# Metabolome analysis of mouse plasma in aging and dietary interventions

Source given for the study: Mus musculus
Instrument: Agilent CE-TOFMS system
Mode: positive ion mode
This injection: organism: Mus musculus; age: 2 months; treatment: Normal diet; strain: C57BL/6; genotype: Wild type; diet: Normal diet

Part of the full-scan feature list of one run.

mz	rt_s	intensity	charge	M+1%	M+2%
457.346	2842	2.6e3	-	-	-
65.939	2844	9.5e3	-	-	-
116.986	2844	4.5e3	-	-	-
297.239	2844	2.8e3	-	-	-
66.230	2844	8.3e3	-	-	-
135.023	2844	2.8e3	-	-	-
66.973	2845	3.2e3	-	-	-
83.149	2845	2.7e3	-	-	-
68.021	2846	4.2e3	-	-	-
162.995	2846	4.0e3	-	-	-
66.634	2847	4.4e3	-	-	-
116.996	2848	4.6e3	-	-	-
66.568	2849	4.6e3	-	-	-
67.209	2850	3.1e3	-	-	-
66.181	2852	1.3e4	-	-	-
66.846	2852	3.6e3	-	-	-
55.037	2854	1.1e4	-	-	-
129.034	2854	2.6e3	-	-	-
425.220	2855	6.8e3	-	-	-
83.149	2855	2.6e3	-	-	-
421.354	2856	2.6e3	1	30	-
116.986	2856	4.6e3	-	-	-
64.020	2859	3.8e3	-	-	-
65.826	2862	1.2e4	-	-	-
66.658	2862	4.4e3	-	-	-
165.014	2862	2.6e3	-	-	-
107.072	2864	4.2e3	-	-	-
135.023	2866	3.3e3	-	-	-
162.996	2866	4.5e3	-	-	-
66.160	2867	1.3e4	-	-	-
67.266	2868	2.7e3	-	-	-
67.294	2868	2.6e3	-	-	-
97.202	2868	2.6e3	-	-	-
107.069	2869	3.8e3	-	-	-
116.996	2872	5.1e3	-	-	-
182.033	2872	2.9e3	-	-	-
377.330	2874	3.3e3	-	-	-
66.771	2874	3.7e3	-	-	-
66.860	2874	3.6e3	-	-	-
297.245	2875	2.8e3	-	-	-
134.997	2876	5.8e3	-	-	-
135.027	2876	3.2e3	-	-	-
162.990	2876	5.1e3	-	-	-
66.987	2876	3.2e3	-	-	-
162.995	2877	4.5e3	-	-	-
64.020	2877	3.2e3	-	-	-
135.023	2877	3.1e3	-	-	-
425.213	2878	6.1e3	-	-	-
116.996	2880	5.0e3	-	-	-
68.025	2880	4.3e3	-	-	-
425.220	2881	6.6e3	-	-	-
67.242	2881	2.9e3	-	-	-
55.037	2882	1.0e4	-	-	-
83.149	2883	2.7e3	-	-	-
164.984	2884	2.6e3	-	-	-
66.230	2884	8.2e3	-	-	-
182.033	2884	2.9e3	-	-	-
69.000	2885	4.6e3	-	-	-
66.983	2886	3.2e3	-	-	-
66.691	2886	4.3e3	-	-	-
135.023	2887	2.7e3	-	-	-
68.020	2888	4.3e3	-	-	-
93.092	2890	5.0e3	-	-	-
67.026	2891	3.4e3	-	-	-
116.996	2892	4.8e3	-	-	-
135.027	2892	2.9e3	-	-	-
165.063	2893	5.1e3	-	-	-
66.371	2895	6.4e3	-	-	-
425.220	2896	6.6e3	-	-	-
457.353	2896	3.2e3	-	-	-
162.991	2899	4.1e3	-	-	-
66.606	2900	4.6e3	-	-	-
66.898	2901	3.5e3	-	-	-
55.037	2902	1.1e4	-	-	-
182.038	2903	2.6e3	-	-	-
66.305	2904	6.9e3	-	-	-
151.095	2904	4.3e3	-	-	-
93.053	2906	5.7e3	-	-	-
66.757	2907	3.9e3	-	-	-
297.239	2908	3.0e3	-	-	-
66.258	2910	8.0e3	-	-	-
66.728	2910	4.1e3	-	-	-
116.996	2910	5.0e3	-	-	-
107.072	2911	4.0e3	-	-	-
68.017	2912	4.4e3	-	-	-
297.246	2913	2.7e3	-	-	-
64.017	2914	3.7e3	-	-	-
66.540	2915	5.1e3	-	-	-
135.023	2915	3.0e3	-	-	-
66.601	2918	4.8e3	-	-	-
107.069	2918	4.4e3	-	-	-
66.422	2918	5.8e3	-	-	-
66.535	2918	5.0e3	-	-	-
162.995	2920	4.5e3	-	-	-
135.027	2920	2.8e3	-	-	-
66.324	2921	6.8e3	-	-	-
153.035	2921	5.7e3	-	-	-
66.380	2922	6.1e3	-	-	-
66.955	2923	3.2e3	-	-	-
65.921	2924	9.6e3	-	-	-
66.766	2924	4.1e3	-	-	-
83.149	2925	2.7e3	-	-	-
107.072	2927	3.5e3	-	-	-
68.021	2928	4.4e3	-	-	-
68.998	2928	5.5e3	-	-	-
97.171	2929	4.1e3	-	-	-
66.615	2930	4.7e3	-	-	-
182.033	2930	3.0e3	-	-	-
87.080	2930	2.8e3	-	-	-
66.230	2932	8.2e3	-	-	-
425.220	2932	6.7e3	-	-	-
65.939	2932	9.7e3	-	-	-
67.200	2933	3.3e3	-	-	-
68.084	2933	2.8e3	-	-	-
65.963	2934	9.3e3	-	-	-
425.213	2934	6.6e3	-	-	-
68.023	2935	4.0e3	-	-	-
297.239	2935	2.7e3	1	25	-
135.027	2936	2.9e3	-	-	-
297.245	2936	2.7e3	-	-	-
55.037	2937	1.1e4	-	-	-
385.291	2937	2.8e3	-	-	-
107.072	2938	3.6e3	-	-	-
116.996	2938	5.4e3	-	-	-
153.030	2939	6.2e3	-	-	-
66.662	2939	4.4e3	-	-	-
64.016	2940	3.6e3	-	-	-
413.323	2941	3.8e3	-	-	-
83.149	2941	2.7e3	-	-	-
151.095	2942	4.3e3	-	-	-
64.020	2942	3.6e3	-	-	-
67.219	2943	3.2e3	-	-	-
64.975	2944	2.7e3	-	-	-
66.196	2946	9.7e3	-	-	-
153.035	2946	5.9e3	-	-	-
68.017	2947	4.1e3	-	-	-
151.095	2947	4.1e3	-	-	-
66.700	2948	4.3e3	-	-	-
64.980	2948	2.9e3	-	-	-
93.054	2948	5.3e3	-	-	-
87.079	2948	2.6e3	-	-	-
65.837	2949	1.1e4	-	-	-
65.916	2950	1.0e4	-	-	-
67.280	2950	2.6e3	-	-	-
66.361	2952	6.2e3	-	-	-
66.888	2952	3.7e3	-	-	-
93.050	2953	4.9e3	-	-	-
162.991	2954	4.1e3	-	-	-
162.995	2954	4.4e3	-	-	-
68.020	2954	4.1e3	-	-	-
134.997	2955	6.1e3	-	-	-
135.027	2955	3.6e3	-	-	-
64.984	2956	2.8e3	-	-	-
107.072	2957	3.3e3	-	-	-
67.181	2960	3.4e3	-	-	-
68.067	2960	2.7e3	-	-	-
66.964	2960	3.2e3	-	-	-
66.738	2961	3.9e3	-	-	-
55.037	2962	1.1e4	-	-	-
151.089	2962	4.3e3	-	-	-
66.992	2962	3.1e3	-	-	-
67.026	2964	3.4e3	-	-	-
66.371	2965	6.3e3	-	-	-
162.991	2965	4.9e3	-	-	-
84.962	2965	3.2e3	-	-	-
116.996	2966	6.2e3	-	-	-
67.218	2966	3.0e3	-	-	-
425.214	2966	6.7e3	-	-	-
297.245	2966	2.7e3	-	-	-
66.935	2967	3.4e3	-	-	-
66.253	2968	7.8e3	-	-	-
93.054	2968	5.5e3	-	-	-
66.206	2969	9.4e3	-	-	-
68.998	2969	5.4e3	-	-	-
107.069	2969	4.0e3	-	-	-
162.995	2972	4.4e3	-	-	-
87.082	2972	2.6e3	-	-	-
66.865	2973	3.6e3	-	-	-
83.149	2973	2.7e3	-	-	-
151.095	2974	4.1e3	-	-	-
66.804	2974	3.9e3	-	-	-
93.089	2975	4.9e3	-	-	-
55.037	2976	1.1e4	-	-	-
66.182	2976	1.3e4	-	-	-
97.170	2976	3.9e3	-	-	-
67.011	2976	3.2e3	-	-	-
182.033	2978	3.1e3	-	-	-
68.022	2979	4.4e3	-	-	-
66.230	2980	8.2e3	-	-	-
66.992	2980	3.2e3	-	-	-
65.850	2981	1.2e4	-	-	-
425.219	2981	7.1e3	-	-	-
66.211	2983	8.5e3	-	-	-
97.173	2984	3.8e3	-	-	-
65.949	2984	9.5e3	-	-	-
66.479	2986	5.3e3	-	-	-
66.955	2986	3.4e3	-	-	-
65.911	2986	1.0e4	-	-	-
93.050	2986	4.8e3	-	-	-
66.352	2987	6.2e3	-	-	-
66.427	2988	5.8e3	-	-	-
135.027	2988	3.0e3	-	-	-
93.088	2989	4.5e3	-	-	-
68.018	2989	4.0e3	-	-	-
66.936	2990	3.4e3	-	-	-
162.990	2992	4.2e3	-	-	-
297.245	2993	2.8e3	-	-	-
93.092	2994	5.4e3	-	-	-
66.568	2994	4.8e3	-	-	-
66.606	2994	4.7e3	-	-	-
66.700	2995	4.1e3	-	-	-
93.054	2996	6.0e3	-	-	-
67.266	2996	2.7e3	-	-	-
311.260	2998	4.3e3	-	-	-
165.063	2998	5.5e3	-	-	-
385.291	3000	2.6e3	-	-	-
66.940	3000	3.4e3	-	-	-
68.021	3001	3.9e3	-	-	-
66.230	3002	8.3e3	-	-	-
425.219	3002	7.1e3	-	-	-
66.695	3002	4.4e3	-	-	-
66.907	3002	3.3e3	-	-	-
153.030	3004	7.3e3	-	-	-
66.992	3006	3.2e3	-	-	-
67.271	3006	2.9e3	-	-	-
67.313	3006	2.6e3	-	-	-
66.728	3006	4.1e3	-	-	-
135.023	3007	3.0e3	-	-	-
68.999	3008	4.9e3	-	-	-
165.063	3008	5.1e3	-	-	-
66.851	3009	3.6e3	-	-	-
68.018	3010	3.9e3	-	-	-
107.072	3010	3.4e3	-	-	-
67.162	3010	3.3e3	-	-	-
83.149	3010	2.6e3	-	-	-
182.038	3012	2.7e3	-	-	-
66.879	3013	3.4e3	-	-	-
67.285	3014	2.7e3	-	-	-
385.291	3014	2.7e3	-	-	-
107.069	3016	4.0e3	-	-	-
297.239	3016	2.8e3	-	-	-
182.033	3018	3.1e3	-	-	-
116.996	3020	5.3e3	-	-	-
66.808	3020	3.9e3	-	-	-
65.996	3022	9.2e3	-	-	-
66.314	3022	7.0e3	-	-	-
93.054	3022	5.5e3	-	-	-
311.260	3022	4.4e3	-	-	-
67.162	3023	3.4e3	-	-	-
65.836	3024	1.2e4	-	-	-
68.017	3024	4.1e3	-	-	-
162.990	3024	4.0e3	-	-	-
135.027	3024	3.1e3	-	-	-
182.038	3024	3.1e3	-	-	-
83.149	3027	2.8e3	-	-	-
153.035	3028	6.0e3	-	-	-
67.167	3028	3.4e3	-	-	-
64.980	3028	2.6e3	-	-	-
66.648	3029	4.5e3	-	-	-
66.230	3030	8.9e3	-	-	-
151.095	3030	4.3e3	-	-	-
67.238	3030	2.8e3	-	-	-
93.054	3031	5.2e3	-	-	-
66.182	3032	1.3e4	-	-	-
66.427	3032	5.7e3	-	-	-
66.160	3032	1.3e4	-	-	-
68.076	3032	2.6e3	-	-	-
55.037	3034	1.1e4	-	-	-
66.578	3034	4.6e3	-	-	-
65.911	3034	1.0e4	-	-	-
66.832	3034	3.6e3	-	-	-
68.021	3035	4.2e3	-	-	-
64.018	3035	3.9e3	-	-	-
67.021	3035	3.3e3	-	-	-
75.080	3036	6.1e3	-	-	-
66.258	3036	7.5e3	-	-	-
93.092	3039	4.8e3	-	-	-
65.939	3040	9.5e3	-	-	-
93.053	3040	5.5e3	-	-	-
162.995	3040	5.0e3	-	-	-
67.285	3040	2.7e3	-	-	-
66.766	3040	4.1e3	-	-	-
66.851	3042	3.6e3	-	-	-
66.559	3043	4.8e3	-	-	-
162.991	3044	4.3e3	-	-	-
87.079	3044	2.7e3	-	-	-
66.024	3045	8.8e3	-	-	-
66.230	3046	8.2e3	-	-	-
66.465	3046	5.3e3	-	-	-
55.037	3046	1.1e4	-	-	-
107.072	3046	3.7e3	-	-	-
93.050	3048	4.8e3	-	-	-
65.902	3048	1.0e4	-	-	-
182.032	3048	2.9e3	-	-	-
66.606	3050	4.8e3	-	-	-
66.643	3050	4.5e3	-	-	-
65.762	3050	1.3e4	-	-	-
66.253	3050	7.6e3	-	-	-
66.841	3050	3.7e3	-	-	-
182.038	3051	2.7e3	-	-	-
93.054	3052	5.0e3	-	-	-
116.986	3054	4.7e3	-	-	-
66.371	3056	6.2e3	-	-	-
116.996	3056	5.1e3	-	-	-
66.230	3060	8.1e3	-	-	-
66.926	3061	3.4e3	-	-	-
64.985	3061	2.8e3	-	-	-
457.353	3062	3.1e3	-	-	-
66.728	3064	4.1e3	-	-	-
68.019	3064	4.0e3	-	-	-
153.035	3065	6.2e3	-	-	-
83.149	3065	2.6e3	-	-	-
64.019	3067	3.4e3	-	-	-
66.903	3067	3.3e3	-	-	-
182.033	3067	3.2e3	-	-	-
97.211	3067	2.7e3	-	-	-
66.775	3068	3.8e3	-	-	-
66.028	3069	8.9e3	-	-	-
425.213	3071	6.6e3	-	-	-
68.023	3071	3.9e3	-	-	-
65.968	3074	9.3e3	-	-	-
116.996	3076	5.6e3	-	-	-
66.625	3076	4.7e3	-	-	-
297.239	3076	2.8e3	-	-	-
135.027	3077	3.2e3	-	-	-
93.054	3079	5.3e3	-	-	-
107.073	3080	3.8e3	-	-	-
297.245	3080	2.7e3	-	-	-
68.018	3080	3.7e3	-	-	-
55.037	3081	1.1e4	-	-	-
68.076	3081	2.7e3	-	-	-
425.220	3082	7.3e3	-	-	-
65.855	3083	1.1e4	-	-	-
68.998	3083	5.7e3	-	-	-
87.079	3085	2.7e3	-	-	-
162.990	3088	4.2e3	-	-	-
183.211	3088	2.6e3	-	-	-
93.050	3089	5.1e3	-	-	-
107.073	3089	3.6e3	-	-	-
135.023	3090	3.0e3	-	-	-
66.988	3092	3.2e3	-	-	-
66.615	3092	4.6e3	-	-	-
68.022	3094	4.1e3	-	-	-
66.921	3094	3.4e3	-	-	-
267.234	3095	2.6e3	-	-	-
385.291	3096	2.8e3	-	-	-
68.072	3096	2.6e3	-	-	-
162.995	3097	4.4e3	-	-	-
64.975	3097	2.7e3	-	-	-
68.020	3098	4.1e3	-	-	-
65.818	3099	1.2e4	-	-	-
93.089	3099	5.4e3	-	-	-
425.213	3100	6.7e3	-	-	-
66.493	3100	5.3e3	-	-	-
69.000	3100	4.8e3	-	-	-
297.238	3100	3.0e3	-	-	-
97.171	3106	6.6e3	-	-	-
83.149	3106	3.1e3	-	-	-
107.069	3106	3.5e3	-	-	-
297.245	3107	2.6e3	-	-	-
311.254	3108	5.1e3	-	-	-
182.038	3108	2.8e3	-	-	-
153.035	3109	6.2e3	-	-	-
116.996	3110	5.5e3	-	-	-
165.058	3110	5.0e3	-	-	-
66.738	3110	4.2e3	-	-	-
66.550	3112	4.8e3	-	-	-
66.662	3112	4.5e3	-	-	-
93.054	3115	5.0e3	-	-	-
68.022	3115	4.0e3	-	-	-
66.634	3119	4.4e3	-	-	-
93.050	3121	4.9e3	-	-	-
66.314	3122	6.8e3	-	-	-
66.253	3123	7.9e3	-	-	-
66.662	3123	4.5e3	-	-	-
129.034	3123	2.6e3	-	-	-
93.090	3124	4.9e3	-	-	-
457.353	3124	3.1e3	-	-	-
425.220	3124	7.1e3	-	-	-
64.017	3124	3.5e3	-	-	-
65.818	3128	1.2e4	-	-	-
66.230	3128	8.3e3	-	-	-
68.076	3128	2.7e3	-	-	-
66.160	3132	1.3e4	-	-	-
162.995	3132	4.5e3	-	-	-
66.983	3132	3.2e3	-	-	-
97.202	3132	2.6e3	-	-	-
65.902	3132	1.0e4	-	-	-
107.069	3132	3.7e3	-	-	-
93.054	3133	5.2e3	-	-	-
116.996	3136	5.5e3	-	-	-
151.095	3137	4.3e3	-	-	-
297.239	3137	2.8e3	-	-	-
66.719	3138	4.1e3	-	-	-
66.804	3138	3.7e3	-	-	-
68.020	3138	3.7e3	-	-	-
67.030	3138	3.2e3	-	-	-
182.033	3138	3.2e3	-	-	-
65.996	3138	8.8e3	-	-	-
55.037	3140	1.0e4	-	-	-
